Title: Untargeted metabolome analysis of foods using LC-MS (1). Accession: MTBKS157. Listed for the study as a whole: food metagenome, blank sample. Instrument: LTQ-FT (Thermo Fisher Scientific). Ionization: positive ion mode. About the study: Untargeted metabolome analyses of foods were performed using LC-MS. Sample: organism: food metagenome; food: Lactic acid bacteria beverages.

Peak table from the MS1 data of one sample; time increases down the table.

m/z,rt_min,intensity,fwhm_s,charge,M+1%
930.483,43.22,1.7e4,26,-,-
424.939,43.22,1.5e4,28,-,-
1058.220,43.25,6.0e4,28,3,113
944.498,43.25,4.6e4,13,1,54
960.171,43.25,1.8e4,22,3,140
907.045,43.25,1.7e4,13,-,-
472.751,43.28,1.7e4,13,2,47
933.329,43.28,1.7e4,15,3,113
907.473,43.32,2.2e4,20,-,-
1058.720,43.35,5.6e4,24,-,-
1059.054,43.35,3.1e4,24,-,-
907.616,43.35,2.0e4,17,-,-
1058.386,43.38,6.1e4,22,-,-
764.367,43.38,3.5e4,28,1,35
907.332,43.38,2.4e4,19,-,-
907.188,43.38,2.0e4,26,-,-
884.325,43.41,2.2e4,20,-,-
1031.211,43.45,5.5e4,24,3,136
884.608,43.45,1.8e4,13,-,-
861.938,43.45,1.7e4,20,2,85
1237.450,43.45,1.6e4,26,-,-
845.906,43.48,5.2e4,15,2,119
1031.044,43.48,4.1e4,17,3,186
613.833,43.48,2.0e4,11,-,-
1055.560,43.48,1.9e4,16,-,-
789.443,43.48,1.6e4,43,-,-
884.038,43.51,2.8e4,18,-,-
394.221,43.51,2.4e4,13,2,50
1005.036,43.51,1.7e4,31,-,-
906.653,43.51,1.7e4,13,-,-
490.287,43.53,6.8e4,7,-,-
884.180,43.53,3.1e4,20,-,-
1004.034,43.53,2.8e4,18,3,233
568.809,43.53,2.2e4,16,2,92
1237.653,43.53,1.8e4,16,-,-
861.458,43.53,1.8e4,22,-,-
780.368,43.57,4.3e4,14,3,118
619.327,43.57,3.2e4,11,2,70
552.398,43.57,2.0e4,14,-,-
394.576,43.57,1.7e4,18,-,-
424.925,43.57,1.6e4,16,-,-
1205.041,43.57,1.5e4,24,-,-
1004.201,43.60,5.5e4,22,3,114
690.502,43.60,2.9e4,14,-,-
861.314,43.60,2.2e4,18,-,-
1031.690,43.60,2.1e4,20,-,-
860.886,43.60,2.1e4,14,-,-
789.148,43.60,1.9e4,34,-,-
706.361,43.60,1.8e4,14,1,44
424.932,43.60,1.5e4,42,-,-
861.173,43.62,2.3e4,14,-,-
394.221,43.62,2.1e4,24,-,-
860.743,43.62,1.7e4,14,-,-
931.978,43.62,1.5e4,9,-,-
590.312,43.65,2.7e4,17,-,-
861.030,43.65,2.0e4,26,-,-
548.319,43.65,1.9e4,18,-,-
788.441,43.68,5.8e4,44,-,-
789.381,43.68,4.0e4,29,-,-
759.424,43.71,3.1e4,13,2,113
790.049,43.71,2.9e4,35,-,-
977.190,43.71,2.9e4,22,3,112
978.473,43.71,1.8e4,20,1,46
491.289,43.71,1.5e4,17,-,-
560.632,43.75,3.8e4,11,3,77
977.025,43.75,2.3e4,17,3,152
1000.548,43.75,2.2e4,20,1,38
979.066,43.75,2.0e4,15,-,-
490.276,43.75,1.8e4,18,-,-
1172.628,43.75,1.8e4,13,-,-
977.510,43.75,1.7e4,17,-,-
789.715,43.78,5.4e4,26,1,13
757.370,43.78,2.1e4,17,2,93
653.363,43.78,1.7e4,22,1,33
557.296,43.81,2.1e4,11,3,65
790.383,43.81,1.9e4,35,-,-
1007.504,43.81,1.9e4,13,2,103
516.745,43.81,1.7e4,15,2,53
1184.069,43.81,1.6e4,38,2,85
618.309,43.84,2.1e4,11,2,64
1001.707,43.87,1.6e4,20,-,-
555.278,43.90,4.4e4,17,2,65
613.779,43.93,2.9e4,21,-,-
597.305,43.93,1.8e4,13,2,67
1109.583,43.96,6.5e4,13,1,57
883.889,43.96,2.6e4,11,2,101
789.135,43.96,2.2e4,26,-,-
552.406,43.96,1.8e4,15,-,-
394.580,43.96,1.5e4,21,-,-
888.522,43.99,1.6e4,13,1,64
604.288,44.09,2.1e4,14,2,63
726.350,44.12,4.2e4,14,3,112
690.475,44.16,2.1e4,19,-,-
613.758,44.16,2.0e4,27,-,-
673.368,44.20,5.1e4,13,1,33
879.082,44.23,4.8e4,16,3,136
1318.121,44.23,1.8e4,18,2,180
545.790,44.27,5.3e4,12,2,53
731.643,44.30,2.0e4,18,2,78
731.893,44.30,1.9e4,16,-,-
1227.566,44.33,2.9e4,13,2,131
818.710,44.33,2.7e4,13,3,119
690.486,44.39,2.3e4,41,-,-
1109.028,44.39,2.2e4,14,2,106
613.768,44.39,2.1e4,22,-,-
789.122,44.39,1.5e4,41,-,-
806.352,44.44,2.4e4,18,-,-
828.392,44.47,2.7e4,14,1,37
404.711,44.47,2.7e4,11,-,-
807.353,44.47,2.4e4,13,1,25
583.303,44.51,2.1e4,11,-,-
672.332,44.57,6.8e4,14,3,113
740.864,44.57,6.2e4,14,2,95
517.219,44.57,2.3e4,17,1,39
613.786,44.57,1.9e4,15,-,-
391.284,44.57,1.7e4,22,-,-
1157.573,44.60,1.8e4,10,-,-
1152.618,44.60,1.7e4,12,-,-
590.281,44.64,1.8e4,12,-,-
690.523,44.67,2.0e4,24,-,-
613.802,44.67,1.9e4,16,-,-
792.921,44.67,1.8e4,27,-,-
902.407,44.70,5.2e4,12,2,76
726.125,44.74,2.2e4,14,2,51
792.670,44.74,1.8e4,20,-,-
648.352,44.74,1.6e4,18,2,82
725.874,44.74,1.5e4,12,2,99
865.704,44.77,1.5e4,40,-,-
683.857,44.80,7.0e4,12,2,67
825.190,44.80,4.8e4,34,-,-
824.939,44.80,4.3e4,37,2,90
821.442,44.84,2.7e4,15,1,47
697.612,44.84,2.2e4,13,-,-
545.309,44.87,6.1e4,13,1,33
889.482,44.87,5.6e4,11,2,91
824.689,44.87,2.6e4,29,1,81
853.450,44.91,2.4e4,51,2,79
911.481,44.91,1.6e4,32,-,-
1146.536,44.94,3.0e4,15,2,121
910.228,44.94,2.6e4,36,-,-
685.863,44.94,2.3e4,13,-,-
685.611,44.94,2.1e4,11,-,-
764.692,44.94,1.9e4,13,3,134
853.199,44.94,1.8e4,23,1,82
951.242,44.94,1.7e4,24,2,62
685.360,44.98,1.6e4,15,-,-
391.284,44.98,1.5e4,26,-,-
598.802,45.02,3.2e4,15,2,47
613.764,45.02,2.2e4,17,-,-
690.481,45.02,2.2e4,17,-,-
789.117,45.02,1.6e4,17,-,-
910.729,45.05,5.1e4,43,1,15
734.894,45.05,4.0e4,14,2,70
853.701,45.05,2.5e4,32,2,60
1472.181,45.05,2.3e4,15,2,180
910.479,45.12,5.7e4,35,2,77
911.231,45.12,2.6e4,29,-,-
981.766,45.12,2.4e4,7,-,-
656.850,45.12,1.5e4,13,2,86
703.632,45.14,2.4e4,13,-,-
657.100,45.14,1.7e4,13,-,-
703.381,45.14,1.5e4,12,2,114
660.902,45.17,1.5e4,9,-,-
645.099,45.20,3.3e4,11,2,50
690.515,45.20,3.1e4,17,-,-
644.848,45.20,2.1e4,11,2,95
552.415,45.20,1.8e4,21,-,-
859.796,45.20,1.7e4,7,-,-
611.333,45.20,1.7e4,19,-,-
1047.552,45.20,1.7e4,17,-,-
513.778,45.23,3.3e4,17,-,-
773.433,45.23,2.1e4,15,1,51
613.775,45.26,2.9e4,11,-,-
576.971,45.26,2.7e4,12,3,121
812.906,45.26,1.5e4,11,-,-
639.367,45.33,5.0e4,13,2,63
616.838,45.36,2.0e4,11,-,-
424.939,45.36,1.5e4,15,-,-
710.676,45.39,5.9e4,10,3,81
616.587,45.39,3.0e4,11,-,-
874.425,45.42,2.8e4,11,-,-
690.494,45.44,4.9e4,14,-,-
613.777,45.44,4.8e4,19,-,-
873.422,45.44,3.8e4,13,3,151
552.399,45.44,2.8e4,15,-,-
625.370,45.44,1.7e4,11,-,-
760.652,45.47,1.6e4,9,-,-
573.288,45.47,1.6e4,8,-,-
611.950,45.47,1.5e4,38,-,-
521.257,45.49,4.7e4,15,2,67
874.091,45.49,4.3e4,11,-,-
789.131,45.49,3.6e4,32,-,-
115.273,45.49,3.6e4,14,-,-
1309.629,45.49,2.6e4,15,2,117
424.927,45.49,2.6e4,28,-,-
394.575,45.49,2.6e4,18,-,-
637.343,45.49,2.5e4,9,-,-
760.400,45.49,2.3e4,17,2,77
115.373,45.49,2.0e4,10,-,-
1118.864,45.49,1.9e4,36,-,-
